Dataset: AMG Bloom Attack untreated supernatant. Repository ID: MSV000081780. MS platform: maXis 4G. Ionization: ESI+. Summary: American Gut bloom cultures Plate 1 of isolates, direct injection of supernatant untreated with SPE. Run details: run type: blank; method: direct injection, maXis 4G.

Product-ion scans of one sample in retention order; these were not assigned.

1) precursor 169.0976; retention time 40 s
169.0988 ... 999, 151.0878 ... 41, 148.0171 ... 72, 141.0988 ... 72, 140.9049 ... 72, 121.0673 ... 120, 110.0873 ... 100, 109.0684 ... 106

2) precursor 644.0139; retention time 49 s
644.0097 ... 999, 481.1090 ... 153, 468.5542 ... 166, 435.9678 ... 130, 366.0145 ... 120, 311.9353 ... 148, 296.9379 ... 130, 238.9311 ... 116
201.9233 ... 120, 113.9917 ... 139

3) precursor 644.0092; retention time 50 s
644.0021 ... 999, 602.0362 ... 115, 569.9207 ... 119, 464.0733 ... 115, 449.9401 ... 147, 449.0298 ... 94, 340.9825 ... 90, 324.3542 ... 131
298.8530 ... 106, 188.0660 ... 127

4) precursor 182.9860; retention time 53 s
162.0097 ... 249, 159.9692 ... 999, 156.1368 ... 230, 156.1103 ... 145, 141.9581 ... 581, 131.9760 ... 281, 125.9613 ... 370, 107.9517 ... 380
97.9709 ... 211, 90.9473 ... 216

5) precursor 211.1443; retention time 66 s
211.1459 ... 999, 194.1135 ... 38, 185.1669 ... 37, 183.1399 ... 76, 175.9897 ... 43, 155.1605 ... 38, 138.1300 ... 116, 138.1067 ... 36
127.0857 ... 39, 87.0998 ... 45

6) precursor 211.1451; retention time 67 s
211.1463 ... 999, 183.1462 ... 109, 183.1172 ... 37, 154.0741 ... 194, 141.0970 ... 41, 138.1389 ... 42, 127.0852 ... 55, 114.0918 ... 111
98.0595 ... 59, 86.0985 ... 134

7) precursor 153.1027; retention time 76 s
153.1003 ... 999, 136.0934 ... 105, 135.0945 ... 288, 127.0143 ... 148, 125.0842 ... 100, 125.0684 ... 118, 123.0877 ... 209, 122.0810 ... 113
100.9392 ... 105, 80.0463 ... 118

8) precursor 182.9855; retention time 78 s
177.9790 ... 300, 159.9728 ... 999, 158.9721 ... 216, 141.9599 ... 643, 131.9767 ... 199, 130.9687 ... 157, 115.9800 ... 199, 113.9630 ... 364
108.9600 ... 207, 90.9519 ... 174

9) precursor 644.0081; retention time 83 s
644.0117 ... 999, 518.7989 ... 117, 494.9525 ... 144, 481.7843 ... 117, 443.9726 ... 112, 412.9216 ... 130, 333.0339 ... 112, 224.8142 ... 112
167.0395 ... 117, 151.8905 ... 144

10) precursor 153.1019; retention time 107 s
153.0995 ... 999, 141.0325 ... 77, 135.0902 ... 168, 123.0875 ... 127, 119.0190 ... 105, 112.9919 ... 55, 109.0079 ... 67, 108.0532 ... 62
107.0525 ... 57, 105.0725 ... 55

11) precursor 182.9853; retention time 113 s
177.9814 ... 160, 164.0730 ... 160, 159.9690 ... 999, 156.1450 ... 160, 141.9591 ... 700, 140.1069 ... 182, 131.9717 ... 177, 120.9599 ... 143
113.9643 ... 454, 92.9512 ... 164

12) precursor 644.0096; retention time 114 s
644.0087 ... 999, 496.4434 ... 106, 479.8475 ... 86, 476.9917 ... 195, 430.8654 ... 79, 367.1317 ... 75, 351.0043 ... 86, 293.9485 ... 75
206.9451 ... 130, 182.9938 ... 89

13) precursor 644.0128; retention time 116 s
644.0087 ... 999, 631.1313 ... 69, 602.0163 ... 60, 559.0123 ... 76, 516.8511 ... 76, 448.0061 ... 72, 444.9236 ... 81, 289.1045 ... 115
269.9270 ... 60, 154.9424 ... 86

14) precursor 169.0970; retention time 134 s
169.0974 ... 999, 166.0734 ... 88, 152.0983 ... 52, 148.0207 ... 78, 112.0819 ... 95, 100.9568 ... 69, 97.0047 ... 78, 84.9590 ... 62
84.0700 ... 65, 82.0669 ... 52

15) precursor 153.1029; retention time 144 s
153.1039 ... 999, 151.0401 ... 125, 135.0936 ... 437, 131.9769 ... 104, 126.0306 ... 71, 123.0933 ... 146, 118.0310 ... 97, 108.0788 ... 64
97.0330 ... 158, 80.0500 ... 73

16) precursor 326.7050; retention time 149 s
310.2202 ... 89, 245.1357 ... 163, 244.1297 ... 999, 227.1082 ... 177, 197.1295 ... 231, 197.1067 ... 89, 191.1459 ... 93, 185.1662 ... 370
147.0741 ... 163, 86.0950 ... 166

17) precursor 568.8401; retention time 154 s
407.2100 ... 75, 348.2246 ... 75, 243.1316 ... 90, 231.1173 ... 88, 230.1154 ... 999, 226.1223 ... 163, 198.1230 ... 69, 184.1108 ... 61
129.1033 ... 104, 87.0976 ... 76

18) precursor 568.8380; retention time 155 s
468.2512 ... 96, 339.2050 ... 102, 231.1168 ... 100, 230.1134 ... 999, 226.1186 ... 140, 198.1255 ... 119, 197.1342 ... 52, 133.0599 ... 54
129.1042 ... 92, 84.0817 ... 67

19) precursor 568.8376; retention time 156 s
567.3266 ... 123, 546.2468 ... 114, 470.9540 ... 149, 404.7608 ... 165, 230.1151 ... 999, 228.1673 ... 133, 226.1147 ... 221, 115.0831 ... 117
86.0978 ... 126, 84.0827 ... 114

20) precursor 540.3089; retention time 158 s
507.5038 ... 125, 409.2432 ... 171, 228.1344 ... 239, 216.1427 ... 133, 215.1400 ... 999, 201.1198 ... 97, 200.1419 ... 639, 98.0603 ... 129
88.0369 ... 116, 86.0963 ... 146

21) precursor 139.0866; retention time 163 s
139.0884 ... 999, 121.0809 ... 321, 120.0399 ... 65, 119.0640 ... 51, 110.0847 ... 75, 109.0697 ... 105, 95.0836 ... 54, 94.0607 ... 91
85.0305 ... 54, 80.0559 ... 65

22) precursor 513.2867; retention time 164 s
455.2701 ... 132, 342.1780 ... 154, 292.1687 ... 127, 246.1154 ... 166, 245.1161 ... 999, 217.1351 ... 220, 195.1122 ... 111, 171.1495 ... 337
126.0549 ... 128, 120.0795 ... 222

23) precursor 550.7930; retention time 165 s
399.2007 ... 78, 365.2150 ... 164, 337.2227 ... 130, 245.1307 ... 94, 235.1460 ... 98, 230.1144 ... 999, 217.1324 ... 67, 155.0813 ... 220
136.0769 ... 175, 120.0803 ... 127

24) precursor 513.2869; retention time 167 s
292.1677 ... 189, 246.1228 ... 135, 245.1131 ... 999, 199.1470 ... 111, 172.1519 ... 98, 171.1506 ... 295, 166.0883 ... 111, 133.0845 ... 116
120.0801 ... 107, 84.0458 ... 138

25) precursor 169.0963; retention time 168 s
169.0990 ... 999, 163.0283 ... 88, 152.0283 ... 38, 151.0952 ... 29, 140.1162 ... 52, 117.0461 ... 48, 98.0573 ... 57, 97.0694 ... 60
81.0715 ... 88

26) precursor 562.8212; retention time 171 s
345.1840 ... 324, 344.1838 ... 719, 227.0994 ... 470, 217.1331 ... 565, 199.1492 ... 336, 199.1082 ... 380, 172.1550 ... 354, 171.1489 ... 999
120.0824 ... 262, 86.0955 ... 315

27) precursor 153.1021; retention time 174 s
153.1005 ... 999, 135.0916 ... 191, 133.9262 ... 76, 132.0327 ... 89, 126.1209 ... 108, 122.0835 ... 92, 111.0609 ... 102, 110.0840 ... 86
101.9921 ... 86, 100.9633 ... 105

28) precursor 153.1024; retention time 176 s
153.1049 ... 999, 144.9761 ... 65, 135.0888 ... 99, 131.9801 ... 65, 129.9790 ... 84, 122.0772 ... 121, 121.0677 ... 99, 109.0673 ... 80
90.9494 ... 62, 74.9320 ... 99

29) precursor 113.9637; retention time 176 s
113.9634 ... 583, 108.9576 ... 387, 108.0093 ... 152, 100.9413 ... 196, 90.9481 ... 999, 83.9787 ... 162

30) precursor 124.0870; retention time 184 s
124.0845 ... 999, 115.9347 ... 56, 113.9671 ... 86, 107.0588 ... 63, 106.0744 ... 148, 99.9478 ... 73, 96.0566 ... 82, 90.9469 ... 73
84.9626 ... 76, 83.0613 ... 89

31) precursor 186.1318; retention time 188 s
183.1291 ... 139, 181.1231 ... 677, 164.1143 ... 364, 163.1165 ... 999, 161.0730 ... 125, 145.1048 ... 381, 139.0230 ... 125, 127.0943 ... 319
100.0671 ... 121, 84.9571 ... 163

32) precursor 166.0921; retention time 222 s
162.0093 ... 95, 154.0575 ... 118, 139.1227 ... 294, 131.0432 ... 143, 125.9921 ... 110, 124.0873 ... 562, 122.0863 ... 125, 120.0830 ... 999
104.0363 ... 92, 84.9606 ... 180

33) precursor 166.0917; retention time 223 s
143.9996 ... 153, 143.0236 ... 149, 139.0867 ... 153, 125.9877 ... 162, 124.0857 ... 999, 123.0933 ... 257, 120.0794 ... 612, 113.0476 ... 211
102.9704 ... 162, 84.9623 ... 189

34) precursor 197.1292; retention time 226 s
197.1312 ... 999, 169.1021 ... 78, 155.0789 ... 59, 154.0745 ... 120, 151.1239 ... 61, 147.9538 ... 57, 143.9729 ... 113, 107.0623 ... 61
100.0781 ... 83, 98.0647 ... 71

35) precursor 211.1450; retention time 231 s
211.1461 ... 999, 183.1463 ... 49, 158.0484 ... 35, 144.0025 ... 35, 143.9886 ... 36, 138.1316 ... 107, 114.0901 ... 59, 98.0586 ... 63
86.0999 ... 46, 86.0687 ... 36

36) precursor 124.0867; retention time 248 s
124.0844 ... 999, 113.9624 ... 54, 112.0344 ... 57, 107.0584 ... 59, 106.0730 ... 199, 84.9605 ... 121, 84.0534 ... 59, 83.0615 ... 57
79.0475 ... 47

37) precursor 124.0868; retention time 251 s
124.0853 ... 999, 115.9377 ... 55, 107.0601 ... 48, 106.0733 ... 140, 105.0699 ... 57, 96.0555 ... 64, 83.0609 ... 119

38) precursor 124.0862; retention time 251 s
124.0867 ... 999, 113.9649 ... 44, 112.0415 ... 83, 106.0726 ... 129, 105.0387 ... 38, 99.9543 ... 87, 88.9323 ... 34, 84.9326 ... 40
83.0628 ... 55, 80.0448 ... 42

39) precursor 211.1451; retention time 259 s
211.1463 ... 999, 183.1456 ... 209, 168.0764 ... 84, 165.0997 ... 67, 161.0434 ... 67, 155.0439 ... 64, 138.1317 ... 131, 126.0869 ... 92
98.0601 ... 126, 86.0989 ... 257

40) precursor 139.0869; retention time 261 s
139.0887 ... 999, 121.0744 ... 108, 118.0346 ... 100, 109.0794 ... 142, 98.9809 ... 100, 80.9392 ... 137

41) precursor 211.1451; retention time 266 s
211.1462 ... 999, 183.1574 ... 75, 170.0753 ... 48, 138.1268 ... 81, 114.0938 ... 48, 114.0800 ... 50, 98.0563 ... 81, 86.0990 ... 151
86.0617 ... 50, 84.9591 ... 97

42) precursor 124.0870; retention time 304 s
124.0868 ... 999, 106.0717 ... 21

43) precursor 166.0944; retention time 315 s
166.0969 ... 311, 149.1009 ... 73, 148.0852 ... 69, 144.0785 ... 81, 125.9852 ... 186, 124.0871 ... 999, 123.0776 ... 117, 120.0807 ... 498
84.9580 ... 226, 82.0636 ... 113

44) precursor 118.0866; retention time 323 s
118.0859 ... 999, 117.9631 ... 251, 117.9407 ... 138, 117.1401 ... 45

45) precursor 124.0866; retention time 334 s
124.0844 ... 999, 102.9721 ... 58, 84.9537 ... 45, 84.0439 ... 47

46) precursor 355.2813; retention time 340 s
355.2827 ... 999, 331.3099 ... 68, 314.2880 ... 49, 285.1465 ... 42, 270.1876 ... 47, 236.9845 ... 44, 200.2342 ... 46, 166.0900 ... 42
155.8849 ... 40, 131.0904 ... 53

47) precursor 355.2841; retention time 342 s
355.2808 ... 999, 339.3260 ... 25, 331.3028 ... 37, 313.2923 ... 25, 301.2572 ... 24, 298.0591 ... 29, 244.1235 ... 23, 178.0459 ... 27
164.0304 ... 26, 75.0266 ... 49

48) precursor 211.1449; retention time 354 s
211.1466 ... 999, 185.1652 ... 70, 167.1523 ... 74, 165.0791 ... 97, 155.1446 ... 77, 154.0747 ... 101, 124.0738 ... 66, 110.0245 ... 70
98.0604 ... 166, 86.0921 ... 85

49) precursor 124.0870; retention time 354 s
124.0871 ... 999, 83.0626 ... 39

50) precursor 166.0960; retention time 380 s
166.0978 ... 443, 149.0771 ... 72, 148.0436 ... 72, 131.0498 ... 72, 125.1124 ... 72, 125.0888 ... 80, 124.0876 ... 999, 120.0797 ... 484
84.9593 ... 80, 80.0514 ... 61

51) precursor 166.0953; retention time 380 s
166.0962 ... 487, 150.1746 ... 104, 142.9657 ... 60, 125.0899 ... 62, 124.0864 ... 999, 124.0619 ... 65, 124.0474 ... 60, 120.0800 ... 463
103.0491 ... 75, 84.0463 ... 88

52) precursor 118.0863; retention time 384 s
118.0870 ... 999, 76.9301 ... 71

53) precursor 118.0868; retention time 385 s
118.0869 ... 999, 101.9557 ... 57

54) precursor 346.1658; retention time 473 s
346.1675 ... 999, 242.8493 ... 96, 208.0251 ... 215, 190.8811 ... 80, 184.8889 ... 77, 167.9935 ... 312, 124.1235 ... 84, 123.1156 ... 135
109.0966 ... 250, 95.0847 ... 87

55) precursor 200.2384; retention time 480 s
200.2403 ... 999, 187.9580 ... 81, 182.1175 ... 78, 182.0725 ... 66, 168.0846 ... 60, 80.9464 ... 81

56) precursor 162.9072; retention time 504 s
147.0932 ... 315, 146.0583 ... 222, 135.0217 ... 296, 134.0634 ... 500, 133.9746 ... 518, 124.0922 ... 999, 122.0870 ... 666, 121.0831 ... 370
120.0621 ... 537

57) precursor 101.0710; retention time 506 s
101.0722 ... 999, 97.5097 ... 83

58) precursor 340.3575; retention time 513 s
340.3575 ... 999, 338.3505 ... 112, 321.3156 ... 81, 321.1793 ... 81, 256.2702 ... 70, 242.8499 ... 67, 200.0598 ... 81, 174.0247 ... 73
158.9265 ... 81, 82.9391 ... 75

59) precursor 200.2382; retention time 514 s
200.2419 ... 999, 187.9733 ... 115, 181.0564 ... 122, 158.0802 ... 87, 157.1438 ... 87, 153.9652 ... 70, 146.0727 ... 73, 131.9672 ... 153
82.9387 ... 101, 80.9483 ... 73

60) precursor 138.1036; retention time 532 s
138.1052 ... 999, 109.0787 ... 100, 97.0747 ... 59, 96.0687 ... 70, 81.0351 ... 96, 80.9460 ... 52

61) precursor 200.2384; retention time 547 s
200.2390 ... 999, 179.9747 ... 38, 177.9543 ... 44, 163.1134 ... 60, 159.9469 ... 38, 157.0961 ... 60, 131.9766 ... 31, 109.0723 ... 51
82.9541 ... 51, 80.9464 ... 200

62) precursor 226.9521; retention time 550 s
187.1227 ... 122, 185.1089 ... 209, 170.1012 ... 118, 167.1776 ... 96, 167.1407 ... 87, 161.9741 ... 118, 107.9712 ... 92, 97.0538 ... 113
90.9762 ... 999, 82.9441 ... 126

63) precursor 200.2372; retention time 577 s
200.2390 ... 999, 177.9825 ... 42, 157.1779 ... 35, 157.0755 ... 35, 141.1064 ... 47, 140.9073 ... 37, 133.9799 ... 53, 128.1353 ... 37
110.0908 ... 38, 82.9445 ... 77

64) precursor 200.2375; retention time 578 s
200.2357 ... 999, 146.0980 ... 40, 128.1428 ... 35, 118.9848 ... 52, 80.9509 ... 139

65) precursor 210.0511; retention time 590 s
210.0504 ... 999, 208.2654 ... 53, 150.0959 ... 56, 150.0711 ... 71, 125.0801 ... 56, 94.0657 ... 74, 93.0567 ... 74, 82.9437 ... 82
82.9245 ... 91, 80.9484 ... 150

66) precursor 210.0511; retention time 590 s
210.0498 ... 999, 170.1900 ... 62, 168.0829 ... 66, 151.0578 ... 60, 150.0706 ... 64, 140.8993 ... 83, 131.0608 ... 66, 113.0608 ... 58
82.9534 ... 49, 80.9448 ... 64

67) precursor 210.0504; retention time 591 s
210.0501 ... 999, 168.0769 ... 79, 153.0811 ... 62, 150.0605 ... 64, 140.9011 ... 57, 125.0901 ... 59, 121.0764 ... 54, 97.0646 ... 57
90.9778 ... 72, 82.9449 ... 87

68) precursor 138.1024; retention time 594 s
138.1028 ... 999, 80.9459 ... 50

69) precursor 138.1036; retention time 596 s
138.1011 ... 999, 122.0704 ... 77, 121.0833 ... 98, 97.0727 ... 92, 83.0597 ... 77, 80.9496 ... 55

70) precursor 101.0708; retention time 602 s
101.3004 ... 11, 101.1062 ... 107, 101.0711 ... 999

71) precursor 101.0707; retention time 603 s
101.4196 ... 87, 101.1072 ... 68, 101.0702 ... 999, 100.1072 ... 114

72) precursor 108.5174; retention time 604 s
105.0105 ... 94, 99.9472 ... 74, 97.0946 ... 69, 96.0093 ... 564, 95.0165 ... 112, 94.0129 ... 96, 87.0041 ... 999, 86.0555 ... 62
86.0058 ... 85, 77.9991 ... 152

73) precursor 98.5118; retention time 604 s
97.0092 ... 724, 96.0080 ... 999, 95.0104 ... 82, 90.9473 ... 100, 88.0049 ... 195, 87.0039 ... 979, 86.0073 ... 155, 84.9490 ... 45
78.0010 ... 150

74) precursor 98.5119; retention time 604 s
97.0106 ... 172, 96.0095 ... 885, 90.9461 ... 42, 88.0054 ... 107, 87.0038 ... 999, 77.9979 ... 66

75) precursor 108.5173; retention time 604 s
105.0144 ... 137, 99.0116 ... 51, 98.0114 ... 55, 97.0081 ... 102, 96.0090 ... 999, 95.0109 ... 113, 88.0039 ... 53, 87.0037 ... 964
86.0051 ... 206, 77.9972 ... 100

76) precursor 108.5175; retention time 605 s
106.0155 ... 58, 105.0146 ... 55, 97.0093 ... 52, 96.0089 ... 713, 87.0042 ... 999, 86.0082 ... 67, 77.9979 ... 102

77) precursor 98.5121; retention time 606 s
97.0089 ... 248, 96.0091 ... 742, 95.0111 ... 64, 88.0056 ... 105, 87.0039 ... 999

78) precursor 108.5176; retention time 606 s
105.0152 ... 87, 97.0081 ... 48, 96.0095 ... 892, 95.0116 ... 84, 88.0049 ... 45, 87.0040 ... 999, 86.0054 ... 46, 77.9984 ... 165

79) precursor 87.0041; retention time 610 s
87.0021 ... 999, 77.0026 ... 272

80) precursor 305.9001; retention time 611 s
283.8825 ... 340, 282.8871 ... 999, 282.8553 ... 279, 264.8709 ... 315, 258.8842 ... 282, 254.8914 ... 282, 253.8980 ... 243, 226.8922 ... 821
190.8766 ... 250, 179.8820 ... 188

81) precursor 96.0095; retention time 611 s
96.0074 ... 184, 94.0133 ... 114, 90.9165 ... 101, 87.0028 ... 246, 86.0062 ... 999, 76.9987 ... 83

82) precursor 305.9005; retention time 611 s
282.8851 ... 999, 264.8734 ... 133, 258.8901 ... 150, 253.8767 ... 149, 226.8933 ... 359, 215.8994 ... 94, 208.8881 ... 222, 203.8555 ... 126
197.8941 ... 175, 190.8704 ... 133

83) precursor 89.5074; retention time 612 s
87.0042 ... 999, 77.9987 ... 56

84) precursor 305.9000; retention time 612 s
283.8851 ... 79, 282.8823 ... 999, 277.9022 ... 92, 264.8815 ... 98, 258.8827 ... 128, 254.8962 ... 134, 226.8931 ... 489, 216.8979 ... 90
215.9033 ... 125, 190.8695 ... 82

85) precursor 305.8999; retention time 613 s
295.9177 ... 159, 283.8840 ... 152, 282.8839 ... 999, 264.8681 ... 379, 253.9084 ... 181, 226.8923 ... 209, 209.8801 ... 170, 208.8855 ... 421
197.8884 ... 294, 179.8796 ... 188

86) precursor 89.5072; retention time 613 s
87.0040 ... 999, 77.9984 ... 99

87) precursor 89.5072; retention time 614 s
87.0041 ... 999, 86.0058 ... 43, 77.9986 ... 75

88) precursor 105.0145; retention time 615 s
103.0613 ... 500, 103.0449 ... 928, 96.0074 ... 999, 90.0128 ... 749, 89.0058 ... 749, 88.0030 ... 928, 84.9659 ... 714, 79.0537 ... 642
78.9938 ... 714

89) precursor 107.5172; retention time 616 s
105.0164 ... 85, 104.0167 ... 93, 97.9544 ... 88, 96.0101 ... 213, 95.0125 ... 557, 87.0035 ... 623, 86.0068 ... 999, 79.0533 ... 75
77.9980 ... 168, 77.0012 ... 96

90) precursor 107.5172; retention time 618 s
104.0166 ... 124, 98.0197 ... 110, 96.0097 ... 319, 95.0738 ... 69, 95.0112 ... 519, 90.9495 ... 57, 88.9419 ... 69, 87.0042 ... 368
86.0066 ... 999, 77.9987 ... 117

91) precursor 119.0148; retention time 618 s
113.9615 ... 336, 112.9792 ... 239, 111.9668 ... 162, 107.0202 ... 158, 106.9381 ... 131, 105.0137 ... 285, 96.0105 ... 999, 94.9458 ... 293
89.9662 ... 208, 76.9292 ... 378

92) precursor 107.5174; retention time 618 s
97.9540 ... 114, 97.0092 ... 81, 96.0095 ... 654, 95.0107 ... 677, 94.9063 ... 81, 88.9322 ... 163, 87.0042 ... 358, 86.0825 ... 81
86.0062 ... 999, 77.0026 ... 88

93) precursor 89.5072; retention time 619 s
87.0041 ... 999, 77.9985 ... 54

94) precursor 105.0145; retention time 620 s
83.9768 ... 392, 81.0357 ... 482, 79.0524 ... 999

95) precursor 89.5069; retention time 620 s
87.0039 ... 999, 86.0038 ... 51, 77.9996 ... 72

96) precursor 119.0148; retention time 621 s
119.0126 ... 148, 113.9614 ... 668, 112.9817 ... 189, 105.0143 ... 454, 104.9410 ... 133, 97.0114 ... 209, 96.0100 ... 999, 95.0140 ... 173
88.9367 ... 184, 88.0234 ... 148

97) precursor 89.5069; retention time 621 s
87.0040 ... 999, 86.0062 ... 43, 77.9972 ... 76

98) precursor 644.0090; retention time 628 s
644.0086 ... 999, 622.0457 ... 122, 491.7874 ... 106, 445.4866 ... 122, 436.8111 ... 102, 436.2656 ... 126, 380.8711 ... 98, 297.0397 ... 110
178.9689 ... 134, 86.0841 ... 110

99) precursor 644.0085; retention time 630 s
644.0094 ... 999, 539.5928 ... 126, 519.2302 ... 131, 467.2212 ... 117, 402.7419 ... 163, 382.8424 ... 145, 374.2150 ... 131, 330.8130 ... 112
299.9218 ... 112, 153.0680 ... 121

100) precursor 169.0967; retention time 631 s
169.0999 ... 999, 148.0147 ... 115, 147.9338 ... 123, 146.0274 ... 119, 125.0726 ... 111, 124.1145 ... 153, 120.9816 ... 128, 114.0720 ... 136
108.9568 ... 119, 77.0184 ... 136

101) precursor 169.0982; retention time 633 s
169.0949 ... 999, 151.1239 ... 84, 147.9951 ... 182, 143.9954 ... 80, 133.0805 ... 199, 110.0046 ... 133, 102.9702 ... 136, 86.9573 ... 87
85.9600 ... 105, 84.9599 ... 80

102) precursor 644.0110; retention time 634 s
644.0151 ... 999, 570.0453 ... 116, 564.3301 ... 218, 550.8170 ... 139, 533.8172 ... 146, 528.2928 ... 124, 517.7800 ... 146, 451.9233 ... 113
429.8895 ... 131, 314.8071 ... 128

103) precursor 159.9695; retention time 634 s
159.9696 ... 999, 141.9573 ... 319, 140.9525 ... 193, 135.9456 ... 610, 131.9762 ... 566, 128.9489 ... 381, 117.9613 ... 397, 114.9359 ... 169
113.9630 ... 244, 90.9472 ... 224

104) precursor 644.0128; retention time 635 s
644.0176 ... 999, 554.8109 ... 109, 551.5165 ... 167, 445.2008 ... 109, 442.7639 ... 113, 416.7947 ... 121, 412.9195 ... 109, 353.0799 ... 105
260.9491 ... 109, 260.8580 ... 96

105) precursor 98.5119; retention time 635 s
97.0107 ... 59, 96.0097 ... 985, 95.0145 ... 61, 90.9492 ... 108, 87.0041 ... 999, 77.9976 ... 75

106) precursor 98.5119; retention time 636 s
96.0092 ... 887, 95.0123 ... 193, 87.0037 ... 999, 86.0081 ... 82

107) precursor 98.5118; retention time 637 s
97.0106 ... 133, 96.0092 ... 999, 95.0137 ... 83, 90.9460 ... 46, 87.0038 ... 704, 86.0053 ... 67

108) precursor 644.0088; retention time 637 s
644.0074 ... 999, 575.4571 ... 115, 526.4224 ... 96, 520.5146 ... 129, 493.1646 ... 92, 427.0866 ... 89, 383.8668 ... 99, 339.8221 ... 155
288.7847 ... 105, 247.9319 ... 86

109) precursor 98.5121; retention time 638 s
96.0100 ... 594, 88.0001 ... 45, 87.0042 ... 999, 77.9991 ... 79

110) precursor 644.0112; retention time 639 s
644.0157 ... 999, 547.8174 ... 103, 506.2606 ... 77, 454.3411 ... 86, 414.7440 ... 86, 405.0258 ... 80, 398.8369 ... 89, 374.9389 ... 71
286.8780 ... 71, 128.9889 ... 68

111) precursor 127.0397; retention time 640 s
127.0406 ... 999, 120.9628 ... 110, 109.0243 ... 118, 101.0581 ... 126, 98.0788 ... 94, 84.9600 ... 709, 84.9394 ... 53, 81.0318 ... 90

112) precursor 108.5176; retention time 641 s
105.0157 ... 217, 99.9506 ... 63, 99.0125 ... 71, 96.0099 ... 829, 95.0138 ... 55, 87.0044 ... 999, 86.0060 ... 51, 77.9998 ... 61

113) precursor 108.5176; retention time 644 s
105.0153 ... 187, 96.0094 ... 637, 95.0115 ... 86, 94.9994 ... 44, 87.0039 ... 999, 86.0075 ... 51, 77.9992 ... 123

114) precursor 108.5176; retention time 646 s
106.0354 ... 66, 105.0149 ... 77, 96.0095 ... 835, 95.0109 ... 137, 94.9916 ... 57, 88.0059 ... 128, 87.0045 ... 999, 86.0067 ... 191
77.9952 ... 113, 77.0018 ... 55

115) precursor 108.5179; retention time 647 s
105.0133 ... 129, 96.0088 ... 593, 87.0039 ... 999, 86.0082 ... 63, 77.9977 ... 58

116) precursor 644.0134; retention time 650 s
644.0128 ... 999, 557.7460 ... 92, 544.9069 ... 96, 493.8409 ... 92, 484.9967 ... 115, 457.3355 ... 123, 348.7405 ... 127, 324.8512 ... 92
318.8956 ... 104, 279.0451 ... 111

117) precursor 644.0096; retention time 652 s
644.0113 ... 999, 602.2404 ... 86, 519.7642 ... 93, 471.3432 ... 89, 469.3976 ... 93, 446.8205 ... 132, 377.7577 ... 83, 298.8945 ... 86
266.9991 ... 106, 212.1476 ... 142

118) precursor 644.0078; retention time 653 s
644.0028 ... 999, 561.3057 ... 97, 464.8872 ... 150, 454.7737 ... 121, 414.8841 ... 97, 335.8187 ... 142, 329.0848 ... 101, 297.0645 ... 97
282.8957 ... 113, 115.0448 ... 93
